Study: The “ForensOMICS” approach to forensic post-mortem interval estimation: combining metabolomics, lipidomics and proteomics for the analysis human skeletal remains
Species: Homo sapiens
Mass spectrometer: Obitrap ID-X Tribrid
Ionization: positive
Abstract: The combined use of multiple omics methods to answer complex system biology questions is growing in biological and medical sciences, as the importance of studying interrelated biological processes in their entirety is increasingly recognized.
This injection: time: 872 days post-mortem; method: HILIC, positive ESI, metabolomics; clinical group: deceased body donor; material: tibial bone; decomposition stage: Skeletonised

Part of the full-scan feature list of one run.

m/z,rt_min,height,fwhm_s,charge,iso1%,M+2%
421.1688,3.94,3.6e5,5,1,20,-
399.1868,3.94,2.1e5,5,1,18,-
222.0842,3.94,2.0e5,5,1,14,-
115.0497,3.94,1.4e5,5,-,-,-
245.0946,3.94,1.4e5,5,-,-,-
133.0602,3.94,6.8e4,6,-,-,-
146.1170,3.94,6.4e4,4,-,-,-
386.2534,3.94,6.3e4,10,-,-,-
444.2442,3.94,4.9e4,7,-,-,-
200.1023,3.94,4.3e4,6,-,-,-
177.0241,3.94,4.1e4,5,-,-,-
173.4616,3.95,9.8e4,3,-,-,-
251.0995,3.95,4.4e4,11,-,-,-
152.0701,3.95,3.9e4,9,-,-,-
366.1745,3.96,1.2e5,5,-,-,-
327.1653,3.96,1.1e5,5,-,-,-
174.0867,3.96,1.1e5,5,-,-,-
344.1922,3.96,4.9e4,9,-,-,-
132.1378,3.96,4.2e4,4,-,-,-
126.0545,3.97,3.9e5,3,-,-,-
144.0802,3.97,2.5e5,5,1,13,-
392.1901,3.97,9.2e4,9,-,-,-
228.1335,3.97,5.9e4,6,-,-,-
230.1743,3.97,5.6e4,6,-,-,-
665.7950,3.97,4.2e4,10,-,-,-
302.2317,3.98,4.5e4,9,-,-,-
159.0759,3.99,1.6e5,5,-,-,-
348.2639,3.99,1.0e5,21,-,-,-
266.1103,4.00,8.9e4,5,-,-,-
226.1179,4.00,8.2e4,6,-,-,-
287.1229,4.00,4.7e4,12,-,-,-
201.1591,4.02,1.4e5,5,-,-,-
225.1226,4.02,5.1e4,5,-,-,-
287.1745,4.02,4.0e4,5,-,-,-
274.2004,4.03,2.5e5,6,1,16,-
814.5735,4.03,1.3e5,28,-,-,-
368.2407,4.03,1.3e5,26,-,-,-
113.1069,4.03,1.3e5,5,-,-,-
622.1030,4.03,1.2e5,3,-,-,-
489.3132,4.03,8.9e4,28,-,-,-
688.4329,4.03,7.1e4,12,-,-,-
646.9686,4.03,6.1e4,5,-,-,-
642.1100,4.03,5.2e4,20,-,-,-
388.2685,4.03,5.1e4,17,-,-,-
764.5470,4.03,4.6e4,2,-,-,-
627.1002,4.03,4.4e4,6,-,-,-
149.0626,4.03,4.3e4,5,-,-,-
946.1511,4.03,4.3e4,12,-,-,-
258.1077,4.03,4.1e4,4,-,-,-
167.0731,4.04,2.9e5,5,1,7,-
401.2615,4.04,8.3e4,3,-,-,-
644.4075,4.04,4.9e4,5,-,-,-
280.0893,4.04,4.4e4,5,-,-,-
815.0756,4.05,4.6e4,20,-,-,-
331.2005,4.05,4.5e4,5,-,-,-
511.8278,4.05,4.3e4,5,-,-,-
261.1301,4.05,4.0e4,8,-,-,-
539.7167,4.05,3.9e4,5,-,-,-
101.0593,4.08,1.9e5,2,-,-,-
485.3322,4.08,7.0e4,6,-,-,-
582.3694,4.08,4.4e4,16,-,-,-
577.7421,4.09,1.6e5,23,1,42,-
158.0242,4.09,1.4e5,5,-,-,-
173.4618,4.09,1.3e5,3,-,-,-
479.3080,4.09,1.0e5,5,-,-,-
240.1515,4.09,4.2e4,6,-,-,-
507.3135,4.09,4.1e4,5,-,-,-
203.1384,4.10,4.8e5,6,1,8,-
522.9991,4.10,2.1e5,3,-,-,-
128.0814,4.10,1.1e5,5,-,-,-
153.0629,4.10,1.1e5,4,-,-,-
114.0545,4.10,9.5e4,5,-,-,-
555.3119,4.10,9.2e4,6,-,-,-
452.3208,4.10,8.6e4,34,-,-,-
710.4452,4.10,7.7e4,3,-,-,-
597.7492,4.10,7.1e4,3,-,-,-
842.0226,4.10,6.0e4,5,-,-,-
537.5341,4.10,4.5e4,34,-,-,-
101.0593,4.11,2.5e5,4,-,-,-
173.4597,4.11,2.2e5,5,-,-,-
548.7261,4.11,1.7e5,16,-,-,-
636.4434,4.11,9.2e4,9,-,-,-
241.1538,4.11,8.5e4,7,-,-,-
568.7329,4.11,8.3e4,6,-,-,-
754.4715,4.11,7.1e4,5,-,-,-
268.0894,4.11,6.6e4,3,-,-,-
554.3920,4.11,6.5e4,16,-,-,-
369.2433,4.11,4.8e4,4,-,-,-
390.2222,4.11,4.0e4,6,-,-,-
161.1045,4.13,1.9e5,5,-,-,-
508.6585,4.14,1.3e5,23,-,-,-
596.7107,4.14,9.6e4,7,-,-,-
160.1155,4.14,7.9e4,3,-,-,-
258.2055,4.14,7.4e4,6,-,-,-
180.0873,4.14,7.4e4,6,-,-,-
801.0592,4.14,4.1e4,6,-,-,-
126.0545,4.15,3.5e5,2,-,-,-
182.0918,4.15,8.2e4,5,-,-,-
380.3367,4.15,4.8e4,6,-,-,-
257.1851,4.15,4.6e4,12,-,-,-
